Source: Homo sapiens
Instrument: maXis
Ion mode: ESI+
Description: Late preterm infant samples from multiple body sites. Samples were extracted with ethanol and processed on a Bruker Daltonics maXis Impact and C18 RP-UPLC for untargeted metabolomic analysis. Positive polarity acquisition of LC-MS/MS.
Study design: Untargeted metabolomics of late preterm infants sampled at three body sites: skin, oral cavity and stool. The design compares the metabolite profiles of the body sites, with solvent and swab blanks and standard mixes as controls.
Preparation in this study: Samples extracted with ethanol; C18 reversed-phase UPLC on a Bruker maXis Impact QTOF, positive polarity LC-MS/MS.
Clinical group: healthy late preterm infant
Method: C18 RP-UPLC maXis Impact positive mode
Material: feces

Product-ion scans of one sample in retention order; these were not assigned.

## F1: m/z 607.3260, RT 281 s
dominant, > 50 %: 387.2139
major, 20–50 %: 369.2038; 388.2163
minor, 5–20 %: 261.1156; 287.1223; 351.1913; 365.1438; 366.1475; 370.2078; 607.3285

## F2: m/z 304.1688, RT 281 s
dominant, > 50 %: 197.0163; 215.0276; 287.1233
major, 20–50 %: 105.0344; 179.0065; 229.0807; 231.0961; 247.0901; 269.1123; 271.1259

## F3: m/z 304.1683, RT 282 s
dominant, > 50 %: 197.0157; 215.0277
major, 20–50 %: 105.0343; 179.0054; 247.0888; 269.1108; 287.1227
minor, 5–20 %: 191.0607; 229.0796; 231.0933

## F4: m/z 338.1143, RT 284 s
dominant, > 50 %: 105.0343; 149.0605; 150.9853; 197.0156; 215.0270; 338.1129
major, 20–50 %: 163.0755; 179.0038; 212.9869; 336.2438

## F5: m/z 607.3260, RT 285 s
dominant, > 50 %: 369.2015; 387.2120
major, 20–50 %: 261.1147; 365.1420; 366.1458; 370.2052
minor, 5–20 %: 247.0889; 262.1191; 351.1922; 388.2177

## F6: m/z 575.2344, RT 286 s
dominant, > 50 %: 261.1148; 337.1108
minor, 5–20 %: 259.0994; 262.1182; 338.1152; 365.1436
trace, ≤ 5 %: 217.1256; 260.1011; 339.1175; 366.1465

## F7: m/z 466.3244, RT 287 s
dominant, > 50 %: 337.2589; 412.2919
major, 20–50 %: 158.0841; 209.1364; 227.1474; 319.2484; 338.2622; 413.2957
minor, 5–20 %: 199.1517; 213.1678

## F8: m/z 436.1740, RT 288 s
dominant, > 50 %: 235.1376; 436.1746
major, 20–50 %: 175.1158; 377.1625
minor, 5–20 %: 105.0343; 133.1022; 157.1027; 236.1403; 317.1405; 378.1631

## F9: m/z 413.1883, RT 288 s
dominant, > 50 %: 149.0625
minor, 5–20 %: 105.0344; 150.0646; 175.1151; 215.0259; 259.0980; 261.1138; 296.1041; 319.2488; 337.2590

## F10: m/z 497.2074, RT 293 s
dominant, > 50 %: 261.1142
major, 20–50 %: 464.2902
minor, 5–20 %: 126.0234; 201.1674; 208.0675; 259.0980; 262.1175; 339.2730; 437.1852; 497.2049

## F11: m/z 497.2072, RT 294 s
dominant, > 50 %: 261.1143
minor, 5–20 %: 259.0983; 262.1181; 377.1636; 437.1866; 464.2908; 497.2056
trace, ≤ 5 %: 126.0228; 201.1664; 339.2733

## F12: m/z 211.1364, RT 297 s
dominant, > 50 %: 105.0343
major, 20–50 %: 149.0613
minor, 5–20 %: 77.0382; 95.0487
trace, ≤ 5 %: 93.0714; 106.0376; 150.0649; 197.0138

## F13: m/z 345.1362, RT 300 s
dominant, > 50 %: 105.0338; 163.0774
major, 20–50 %: 135.0451; 149.0616; 179.0739
minor, 5–20 %: 106.0373; 164.0815; 180.0746; 345.1348
trace, ≤ 5 %: 155.1087

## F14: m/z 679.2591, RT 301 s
dominant, > 50 %: 337.1099; 365.1408
major, 20–50 %: 366.1454
minor, 5–20 %: 177.0303; 247.0888; 332.1095; 338.1124; 351.2196; 367.1209
trace, ≤ 5 %: 285.1022

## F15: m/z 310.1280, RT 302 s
dominant, > 50 %: 166.9583
major, 20–50 %: 116.0172; 118.0328
minor, 5–20 %: 71.0124; 100.0213; 184.9698
trace, ≤ 5 %: 86.9896; 117.0199; 167.9616; 168.9551

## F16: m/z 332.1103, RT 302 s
dominant, > 50 %: 149.0614
major, 20–50 %: 105.0339; 140.0156
minor, 5–20 %: 150.0655; 177.0310
trace, ≤ 5 %: 106.0362; 120.9675; 195.0397; 215.0253; 332.1089

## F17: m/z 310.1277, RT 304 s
dominant, > 50 %: 166.9583
major, 20–50 %: 116.0173
minor, 5–20 %: 71.0124; 100.0215; 118.0329; 184.9688
trace, ≤ 5 %: 86.9907; 105.0346; 167.9608; 168.9551

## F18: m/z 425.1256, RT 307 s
dominant, > 50 %: 425.1257
major, 20–50 %: 105.0340; 149.0598; 163.0781; 180.9909
minor, 5–20 %: 123.0436; 152.9972; 215.0245; 285.0693; 422.3019

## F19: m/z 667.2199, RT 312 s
dominant, > 50 %: 337.1083; 353.1034
minor, 5–20 %: 338.1126; 354.1069
trace, ≤ 5 %: 351.1870; 353.2314; 355.1084; 549.2394; 609.2539; 622.0317

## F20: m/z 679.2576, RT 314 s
dominant, > 50 %: 337.1084; 353.1033; 365.1402
major, 20–50 %: 366.1423
minor, 5–20 %: 338.1113; 354.1058
trace, ≤ 5 %: 149.0602; 335.2271; 367.1419; 367.1835

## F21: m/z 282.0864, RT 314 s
dominant, > 50 %: 127.0158
major, 20–50 %: 105.0341; 215.0268
minor, 5–20 %: 98.9861; 109.0055; 179.0020; 183.0791; 197.0131; 231.0174; 267.0607

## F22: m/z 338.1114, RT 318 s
dominant, > 50 %: 105.0339; 149.0616; 338.1117
major, 20–50 %: 179.0044; 197.0146; 215.0212; 336.2264
minor, 5–20 %: 109.1020; 150.9866; 267.0530

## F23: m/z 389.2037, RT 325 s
dominant, > 50 %: 140.0055; 154.0036; 163.0087; 182.0353; 321.1248
major, 20–50 %: 210.0664; 219.0571; 237.0667; 265.0614; 306.9985

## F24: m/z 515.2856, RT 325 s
dominant, > 50 %: 269.1382
minor, 5–20 %: 154.0035; 163.0087; 182.0354; 210.0672; 238.0990; 266.1300; 270.1414
trace, ≤ 5 %: 140.0053; 191.0400

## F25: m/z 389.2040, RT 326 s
dominant, > 50 %: 140.0055; 163.0079; 219.0571; 237.0649; 321.1235
major, 20–50 %: 149.0108; 154.0043; 182.0360; 306.9996; 363.0620

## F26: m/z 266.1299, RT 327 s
dominant, > 50 %: 219.0555; 237.0660
major, 20–50 %: 126.9696; 128.9852; 144.9810; 149.0504; 162.9927; 167.0605; 201.0450; 208.9992

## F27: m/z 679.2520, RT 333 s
dominant, > 50 %: 337.1053; 365.1379
minor, 5–20 %: 338.1093; 366.1405
trace, ≤ 5 %: 337.2397; 367.1241; 367.1446; 367.1846; 385.1926; 391.0884

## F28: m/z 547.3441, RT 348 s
dominant, > 50 %: 337.1051; 547.3490
minor, 5–20 %: 233.0788; 338.1078; 545.3550
trace, ≤ 5 %: 105.0311; 234.0807; 261.1071; 313.1040; 335.2192

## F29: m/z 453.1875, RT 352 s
dominant, > 50 %: 453.1874
minor, 5–20 %: 105.0310; 149.0580; 215.0193; 239.1510; 267.0568; 285.0666; 334.0987; 451.2671
trace, ≤ 5 %: 369.1935

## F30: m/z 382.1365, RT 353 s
dominant, > 50 %: 213.0364; 382.1322
major, 20–50 %: 105.0330; 176.9923; 195.0022; 197.0098; 259.0959
minor, 5–20 %: 81.0699; 149.0587; 215.0220

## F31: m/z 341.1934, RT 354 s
dominant, > 50 %: 105.0320; 163.0751; 341.1928
minor, 5–20 %: 106.0361; 149.0590; 164.0779; 285.1289
trace, ≤ 5 %: 215.0199; 269.1324; 339.1142

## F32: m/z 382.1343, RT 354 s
dominant, > 50 %: 149.0591; 382.1357
major, 20–50 %: 105.0314; 145.1007; 197.0130; 213.0378; 215.0233; 259.0945; 285.0628; 353.2007

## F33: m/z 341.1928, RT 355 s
dominant, > 50 %: 105.0319; 163.0749; 341.1924
minor, 5–20 %: 285.1305
trace, ≤ 5 %: 106.0364; 107.0839; 149.0604; 161.0578; 164.0750; 197.0141

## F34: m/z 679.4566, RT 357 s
dominant, > 50 %: 679.4575
major, 20–50 %: 365.1357
minor, 5–20 %: 337.1046; 366.1396
trace, ≤ 5 %: 335.2177; 338.1070; 341.1940; 363.1197; 367.2035; 677.4449

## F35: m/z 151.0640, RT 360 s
dominant, > 50 %: 105.0335
major, 20–50 %: 77.0368; 95.0476
minor, 5–20 %: 106.0367; 149.0590
trace, ≤ 5 %: 78.0403; 96.0510

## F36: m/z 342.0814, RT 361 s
dominant, > 50 %: 105.0323; 149.0590
major, 20–50 %: 163.0751
minor, 5–20 %: 106.0352; 150.9831; 168.9927; 195.0091; 212.9848; 238.9988; 283.0248

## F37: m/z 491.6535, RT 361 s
dominant, > 50 %: 149.0589; 334.0957
major, 20–50 %: 105.0322; 475.1045
minor, 5–20 %: 215.0220; 285.0639; 335.0981; 371.0786; 389.0893; 476.1084

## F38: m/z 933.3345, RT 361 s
dominant, > 50 %: 619.2214
major, 20–50 %: 620.2247
minor, 5–20 %: 469.0457; 621.2232; 637.2311
trace, ≤ 5 %: 451.0349; 470.0478; 622.2249; 623.2147; 638.2346

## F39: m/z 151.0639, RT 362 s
dominant, > 50 %: 105.0334
major, 20–50 %: 77.0368; 95.0476
minor, 5–20 %: 106.0367; 149.0587
trace, ≤ 5 %: 78.0402; 96.0507; 107.0384

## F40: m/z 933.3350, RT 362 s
dominant, > 50 %: 619.2210
major, 20–50 %: 620.2244
minor, 5–20 %: 469.0446; 621.2236; 637.2304
trace, ≤ 5 %: 451.0349; 470.0485; 622.2237; 623.2147; 638.2334

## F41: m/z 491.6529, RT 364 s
dominant, > 50 %: 149.0588; 334.0953
major, 20–50 %: 105.0319; 475.1038
minor, 5–20 %: 215.0218; 285.0632; 335.0981; 371.0785; 389.0886; 476.1073

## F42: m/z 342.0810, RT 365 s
dominant, > 50 %: 105.0319; 149.0584
major, 20–50 %: 163.0747
minor, 5–20 %: 106.0355; 150.9831; 168.9946; 195.0098; 212.9841; 238.9990; 283.0259

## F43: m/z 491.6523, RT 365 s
dominant, > 50 %: 149.0586; 334.0952
major, 20–50 %: 105.0319; 475.1037
minor, 5–20 %: 215.0217; 285.0635; 335.0980; 371.0785; 389.0892; 476.1065

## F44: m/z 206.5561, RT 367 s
dominant, > 50 %: 105.0332; 197.0109
major, 20–50 %: 95.0474; 178.9996
minor, 5–20 %: 77.0366; 106.0352; 117.0009; 150.9816; 160.9905; 180.0066

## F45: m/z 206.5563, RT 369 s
dominant, > 50 %: 105.0316; 197.0106
major, 20–50 %: 179.0012
minor, 5–20 %: 77.0355; 95.0477; 106.0359; 117.0005; 160.9890; 180.0030; 199.0458

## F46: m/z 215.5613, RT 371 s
dominant, > 50 %: 105.0319; 197.0114
major, 20–50 %: 179.0001
minor, 5–20 %: 77.0368; 95.0470; 106.0312; 117.0011; 160.9896; 180.0018; 196.9663

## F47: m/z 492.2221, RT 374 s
dominant, > 50 %: 149.0581; 334.0945
major, 20–50 %: 105.0317; 475.1021
minor, 5–20 %: 215.0201; 285.0606; 335.0977; 371.0777; 389.0859; 476.1042

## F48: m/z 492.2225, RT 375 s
dominant, > 50 %: 149.0580; 334.0942
major, 20–50 %: 105.0314; 475.1016
minor, 5–20 %: 150.0613; 215.0212; 285.0621; 335.0983; 371.0750; 389.0867

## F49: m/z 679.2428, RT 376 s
dominant, > 50 %: 365.1328
major, 20–50 %: 337.1022; 366.1364
minor, 5–20 %: 338.1051
trace, ≤ 5 %: 149.0579; 361.2291; 367.1435; 367.1786; 391.0850; 677.4399

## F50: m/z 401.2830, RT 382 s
dominant, > 50 %: 401.2831
minor, 5–20 %: 345.1404
trace, ≤ 5 %: 105.0317; 149.0567; 163.0727; 215.0206; 271.0664; 289.0766; 346.1438; 399.2989

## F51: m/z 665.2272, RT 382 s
dominant, > 50 %: 337.1013; 351.1167
major, 20–50 %: 352.1200
minor, 5–20 %: 338.1053
trace, ≤ 5 %: 339.1056; 353.1206; 371.2053

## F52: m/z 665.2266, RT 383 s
dominant, > 50 %: 337.1011; 351.1169
major, 20–50 %: 352.1202
minor, 5–20 %: 338.1039
trace, ≤ 5 %: 335.1216; 339.1054; 353.1228; 371.2044; 663.4205

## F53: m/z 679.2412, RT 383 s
dominant, > 50 %: 351.1170; 365.1317
major, 20–50 %: 337.1004; 366.1358
minor, 5–20 %: 338.1039; 352.1202
trace, ≤ 5 %: 149.0571; 353.1220; 367.1410; 677.4256

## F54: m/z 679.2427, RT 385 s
dominant, > 50 %: 365.1318
major, 20–50 %: 337.1007; 366.1348
minor, 5–20 %: 338.1049; 351.1163
trace, ≤ 5 %: 133.0858; 149.0566; 339.1058; 352.1200; 367.1386

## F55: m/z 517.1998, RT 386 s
dominant, > 50 %: 149.0578
minor, 5–20 %: 105.0310; 150.0611; 193.0841
trace, ≤ 5 %: 106.0353; 113.0577; 351.1403; 515.3625

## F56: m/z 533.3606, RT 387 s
dominant, > 50 %: 149.0577
major, 20–50 %: 533.3594
minor, 5–20 %: 105.0312; 150.0612; 193.0837
trace, ≤ 5 %: 113.0581; 278.0763; 307.1149; 351.1407; 531.3559

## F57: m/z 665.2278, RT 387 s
dominant, > 50 %: 345.1771
major, 20–50 %: 351.1164; 663.4205
minor, 5–20 %: 337.1014; 346.1801
trace, ≤ 5 %: 289.1136; 338.1066; 347.1831; 352.1203; 665.2292

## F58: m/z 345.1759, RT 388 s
dominant, > 50 %: 105.0309; 163.0731; 345.1761
major, 20–50 %: 289.1140
minor, 5–20 %: 164.0767; 215.0404; 233.0513; 290.1188
trace, ≤ 5 %: 106.0352; 149.0586

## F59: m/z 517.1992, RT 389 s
dominant, > 50 %: 149.0576
minor, 5–20 %: 105.0310; 150.0611; 193.0837
trace, ≤ 5 %: 113.0573; 233.0785; 351.1381; 515.3648

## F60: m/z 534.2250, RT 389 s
dominant, > 50 %: 149.0576
minor, 5–20 %: 105.0310; 150.0610; 193.0840
trace, ≤ 5 %: 113.0575; 347.1077; 351.1412; 417.1434; 531.3575; 532.3613

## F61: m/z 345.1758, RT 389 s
dominant, > 50 %: 105.0311; 163.0729; 345.1764
major, 20–50 %: 289.1145
minor, 5–20 %: 106.0338; 164.0765; 215.0416; 233.0536
trace, ≤ 5 %: 150.0601; 290.1198

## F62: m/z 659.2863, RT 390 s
dominant, > 50 %: 345.1758
major, 20–50 %: 337.1009
minor, 5–20 %: 346.1788
trace, ≤ 5 %: 133.0842; 233.0511; 289.1139; 338.1028; 347.1586

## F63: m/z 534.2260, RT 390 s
dominant, > 50 %: 149.0574
minor, 5–20 %: 105.0311; 150.0606; 193.0826; 531.3539; 532.3588
trace, ≤ 5 %: 113.0573; 347.1010; 351.1425; 417.1461

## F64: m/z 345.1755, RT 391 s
dominant, > 50 %: 105.0308; 163.0733
major, 20–50 %: 235.0314; 291.0932
minor, 5–20 %: 106.0345; 155.0660; 164.0744; 233.0512; 289.1125; 345.1768

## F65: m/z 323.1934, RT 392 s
dominant, > 50 %: 136.9977; 138.9768; 156.9874
major, 20–50 %: 98.9815
minor, 5–20 %: 109.0018; 110.9812; 155.0085; 213.0495
trace, ≤ 5 %: 215.0190; 223.0727

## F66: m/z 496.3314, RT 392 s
dominant, > 50 %: 184.0709
major, 20–50 %: 104.1045
minor, 5–20 %: 185.0741; 261.1064; 313.2726; 478.3235; 496.3317
trace, ≤ 5 %: 86.0941; 124.9972; 258.1063

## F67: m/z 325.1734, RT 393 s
dominant, > 50 %: 138.9769; 156.9877
major, 20–50 %: 98.9815; 110.9816; 136.9973
minor, 5–20 %: 105.0334; 155.0084; 213.0495; 215.0196
trace, ≤ 5 %: 178.9986

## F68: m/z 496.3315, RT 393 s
dominant, > 50 %: 184.0710
major, 20–50 %: 104.1035; 496.3317
minor, 5–20 %: 86.0942; 105.0305; 124.9985; 149.0583; 185.0752; 261.1068; 313.2674

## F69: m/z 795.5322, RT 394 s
dominant, > 50 %: 795.5311
trace, ≤ 5 %: 177.1080; 183.1155; 321.1581; 337.0982; 477.2110; 481.2212; 793.4042; 793.4651; 793.9559

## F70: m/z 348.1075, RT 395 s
dominant, > 50 %: 105.0308
major, 20–50 %: 106.0347; 149.0571; 163.0729; 197.0094; 215.0197
minor, 5–20 %: 164.0759; 178.9977; 235.0317; 291.0933

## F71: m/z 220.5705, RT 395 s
dominant, > 50 %: 105.0321; 197.0098; 215.0196
major, 20–50 %: 178.9991
minor, 5–20 %: 77.0352; 95.0453; 150.9816; 160.9886; 168.9917; 216.0236

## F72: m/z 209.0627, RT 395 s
dominant, > 50 %: 105.0308
major, 20–50 %: 149.0577; 197.0096
minor, 5–20 %: 77.0360; 95.0467; 178.9975
trace, ≤ 5 %: 106.0340; 116.9975; 160.9864; 198.0137

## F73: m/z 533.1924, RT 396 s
dominant, > 50 %: 105.0308; 163.0729; 362.1223; 503.1291
major, 20–50 %: 504.1320
minor, 5–20 %: 164.0763; 215.0197; 363.1246; 399.1059; 521.1390

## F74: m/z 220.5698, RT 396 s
dominant, > 50 %: 105.0316; 178.9989; 197.0091; 215.0195
minor, 5–20 %: 77.0357; 95.0472; 106.0346; 150.9817; 160.9876; 216.0221

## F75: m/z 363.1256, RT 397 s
dominant, > 50 %: 105.0308
major, 20–50 %: 163.0729; 215.0194
minor, 5–20 %: 106.0347; 164.0767; 178.9983; 197.0093
trace, ≤ 5 %: 95.0463; 160.9874; 359.0735

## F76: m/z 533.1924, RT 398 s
dominant, > 50 %: 105.0307; 163.0725; 362.1225; 503.1293
major, 20–50 %: 504.1323
minor, 5–20 %: 106.0340; 215.0199; 363.1251; 399.1057; 521.1395

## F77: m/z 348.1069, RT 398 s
dominant, > 50 %: 105.0304; 215.0193
major, 20–50 %: 149.0578; 163.0721; 197.0077
minor, 5–20 %: 106.0346; 160.9887; 164.0768; 178.9983; 345.0586

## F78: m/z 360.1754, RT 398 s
dominant, > 50 %: 105.0309; 163.0725
minor, 5–20 %: 106.0341; 164.0760; 197.0077; 215.0195
trace, ≤ 5 %: 77.0360; 95.0461; 160.9878; 178.9984

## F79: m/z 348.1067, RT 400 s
dominant, > 50 %: 105.0308
major, 20–50 %: 149.0581; 197.0106; 215.0196
minor, 5–20 %: 95.0457; 106.0347; 160.9869; 163.0725; 165.0828; 178.9987

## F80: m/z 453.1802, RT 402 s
dominant, > 50 %: 453.1799
minor, 5–20 %: 155.0673; 163.1296; 295.0657
trace, ≤ 5 %: 105.0302; 111.0425; 145.1188; 149.0565; 157.0826; 317.1895

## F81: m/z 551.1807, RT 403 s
dominant, > 50 %: 149.0570
minor, 5–20 %: 105.0304; 150.0604; 193.0825
trace, ≤ 5 %: 163.0732; 548.3760

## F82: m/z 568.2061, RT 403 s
dominant, > 50 %: 149.0570
minor, 5–20 %: 105.0299; 150.0604; 193.0837; 199.1777; 227.1715; 340.2543
trace, ≤ 5 %: 86.0930; 233.0754; 341.2576

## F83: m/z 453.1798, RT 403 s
dominant, > 50 %: 453.1797
minor, 5–20 %: 155.0665; 331.1450
trace, ≤ 5 %: 105.0307; 145.1210; 149.0556; 163.0730; 163.1296; 313.1505; 332.1533

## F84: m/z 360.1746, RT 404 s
dominant, > 50 %: 105.0306; 163.0725
minor, 5–20 %: 106.0340; 164.0757; 197.0090; 215.0192
trace, ≤ 5 %: 77.0350; 95.0464; 160.9885; 178.9982

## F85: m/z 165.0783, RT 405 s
dominant, > 50 %: 105.0321
major, 20–50 %: 77.0358; 95.0463
minor, 5–20 %: 106.0354
trace, ≤ 5 %: 78.0393; 96.0497; 163.0717

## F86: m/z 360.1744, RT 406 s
dominant, > 50 %: 105.0306; 163.0725
minor, 5–20 %: 106.0340; 164.0755; 197.0089; 215.0191
trace, ≤ 5 %: 77.0355; 95.0461; 160.9878; 178.9987

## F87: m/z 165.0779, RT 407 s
dominant, > 50 %: 105.0320
major, 20–50 %: 77.0357; 95.0461
minor, 5–20 %: 106.0345
trace, ≤ 5 %: 78.0391; 96.0494; 163.0728

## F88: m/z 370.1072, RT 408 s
dominant, > 50 %: 105.0305
major, 20–50 %: 163.0724
minor, 5–20 %: 106.0344; 253.0107
trace, ≤ 5 %: 77.0347; 95.0466; 150.9809; 164.0763; 209.0217; 368.1390

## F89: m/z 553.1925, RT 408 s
dominant, > 50 %: 553.1929
major, 20–50 %: 149.0564; 333.0890
minor, 5–20 %: 106.0468; 163.0715; 431.1586
trace, ≤ 5 %: 105.0305; 334.0932; 388.2983; 432.1598

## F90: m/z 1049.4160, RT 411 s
dominant, > 50 %: 707.2757
major, 20–50 %: 708.2797
minor, 5–20 %: 709.2816; 725.2856
trace, ≤ 5 %: 585.2418; 603.2530; 710.2791; 711.2675; 726.2889; 748.2988

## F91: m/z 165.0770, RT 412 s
dominant, > 50 %: 105.0322
major, 20–50 %: 77.0352; 95.0457
minor, 5–20 %: 106.0347
trace, ≤ 5 %: 78.0391; 96.0487; 107.0350; 163.0707

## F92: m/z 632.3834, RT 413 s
dominant, > 50 %: 89.0561; 133.0819
major, 20–50 %: 102.0643; 121.0607; 124.0771; 177.1083; 247.2005; 291.2255; 407.1947; 451.2195

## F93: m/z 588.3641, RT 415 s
dominant, > 50 %: 89.0572; 121.0628; 133.0840; 177.1105
major, 20–50 %: 102.0653; 124.0791; 165.0893; 247.2029; 407.1997; 451.2261

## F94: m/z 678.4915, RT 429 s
dominant, > 50 %: 365.1443
major, 20–50 %: 133.0885; 337.1124
minor, 5–20 %: 89.0604; 121.0663; 177.1162; 247.2119; 291.2390; 338.1165; 366.1469

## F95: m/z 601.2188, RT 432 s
dominant, > 50 %: 601.2191
major, 20–50 %: 381.1042
minor, 5–20 %: 133.0893; 233.0844; 382.1077
trace, ≤ 5 %: 89.0606; 177.1163; 234.0889; 365.1448; 479.1789

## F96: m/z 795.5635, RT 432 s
dominant, > 50 %: 795.5627
minor, 5–20 %: 793.5447
trace, ≤ 5 %: 89.0604; 133.0887; 177.1171; 291.2403; 792.6107; 793.9981

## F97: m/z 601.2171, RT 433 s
dominant, > 50 %: 601.2180
minor, 5–20 %: 233.0845; 381.1039; 479.1787
trace, ≤ 5 %: 89.0609; 133.0887; 261.1157; 365.1459; 382.1069; 480.1839

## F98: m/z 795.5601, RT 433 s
dominant, > 50 %: 795.5611
trace, ≤ 5 %: 89.0600; 133.0885; 177.1159; 792.6166; 793.5434

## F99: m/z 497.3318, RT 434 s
dominant, > 50 %: 497.3316
minor, 5–20 %: 89.0609; 133.0883; 415.1920; 494.3233; 494.8247; 495.3229
trace, ≤ 5 %: 177.1172; 433.2028; 451.2194

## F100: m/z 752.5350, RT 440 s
dominant, > 50 %: 751.5318
major, 20–50 %: 752.5354

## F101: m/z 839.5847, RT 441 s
dominant, > 50 %: 839.5862
trace, ≤ 5 %: 89.0601; 133.0880; 177.1161; 836.6312; 837.5705

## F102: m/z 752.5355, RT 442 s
dominant, > 50 %: 751.5320
major, 20–50 %: 752.5355

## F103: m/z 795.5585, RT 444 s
dominant, > 50 %: 795.5590
trace, ≤ 5 %: 133.0884

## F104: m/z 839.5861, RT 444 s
dominant, > 50 %: 839.5859
trace, ≤ 5 %: 133.0885; 177.1173; 836.6326

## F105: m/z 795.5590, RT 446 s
dominant, > 50 %: 795.5589
trace, ≤ 5 %: 133.0881

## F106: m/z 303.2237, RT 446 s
dominant, > 50 %: 89.0239
major, 20–50 %: 145.0890
minor, 5–20 %: 71.0127
trace, ≤ 5 %: 90.0265; 99.0089; 117.0186; 146.0924; 155.0731; 201.1522

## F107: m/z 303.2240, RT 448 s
dominant, > 50 %: 89.0241
major, 20–50 %: 71.0126
minor, 5–20 %: 145.0887
trace, ≤ 5 %: 90.0270; 99.0084; 107.0360; 117.0194; 155.0735; 249.0473; 293.0750

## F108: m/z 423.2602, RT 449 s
dominant, > 50 %: 180.9940
major, 20–50 %: 152.9982; 162.9829
minor, 5–20 %: 134.9868; 199.0051; 237.0583
trace, ≤ 5 %: 154.0015; 181.9976; 255.0693; 311.1335

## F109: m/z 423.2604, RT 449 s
dominant, > 50 %: 180.9940
major, 20–50 %: 152.9982; 162.9829
minor, 5–20 %: 134.9868; 199.0051
trace, ≤ 5 %: 154.0016; 163.9860; 181.9975; 237.0585; 255.0694

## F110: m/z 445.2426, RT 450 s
dominant, > 50 %: 443.3445
minor, 5–20 %: 315.1043; 389.1791; 445.2425
trace, ≤ 5 %: 179.0722; 259.0409; 333.1156; 343.1724; 371.1678; 390.1825

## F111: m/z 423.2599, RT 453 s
dominant, > 50 %: 180.9938
major, 20–50 %: 152.9979; 162.9826
minor, 5–20 %: 134.9866; 199.0049
trace, ≤ 5 %: 89.0604; 133.0883; 154.0014; 181.9969; 237.0582

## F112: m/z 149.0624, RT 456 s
dominant, > 50 %: 105.0354
major, 20–50 %: 95.0491
minor, 5–20 %: 77.0391; 106.0421; 149.0618

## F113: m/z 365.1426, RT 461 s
dominant, > 50 %: 365.1438
minor, 5–20 %: 105.0383; 152.9958; 163.0316; 207.0584; 233.0719; 243.1029; 251.0824; 362.2391; 362.7378

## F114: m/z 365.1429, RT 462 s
dominant, > 50 %: 365.1436
minor, 5–20 %: 251.0820; 362.7384; 363.2475
trace, ≤ 5 %: 163.0258; 233.0673; 243.1042; 362.2473

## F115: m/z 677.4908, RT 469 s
dominant, > 50 %: 677.4911
major, 20–50 %: 365.1422
minor, 5–20 %: 337.1108; 366.1455
trace, ≤ 5 %: 133.0884; 338.1143; 367.1463

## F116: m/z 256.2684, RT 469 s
dominant, > 50 %: 256.2686
minor, 5–20 %: 88.0751; 102.0914
trace, ≤ 5 %: 109.1006; 130.1237; 158.1573

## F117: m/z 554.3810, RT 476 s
dominant, > 50 %: 554.3802
minor, 5–20 %: 551.3724
trace, ≤ 5 %: 117.0900; 133.0890; 175.1329; 313.2040; 327.2083; 448.3098; 551.8757; 552.3698

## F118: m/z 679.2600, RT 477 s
dominant, > 50 %: 337.1106; 365.1422; 677.4909
major, 20–50 %: 366.1460
minor, 5–20 %: 338.1138
trace, ≤ 5 %: 133.0870; 333.2846; 339.1165; 365.0396; 367.1494
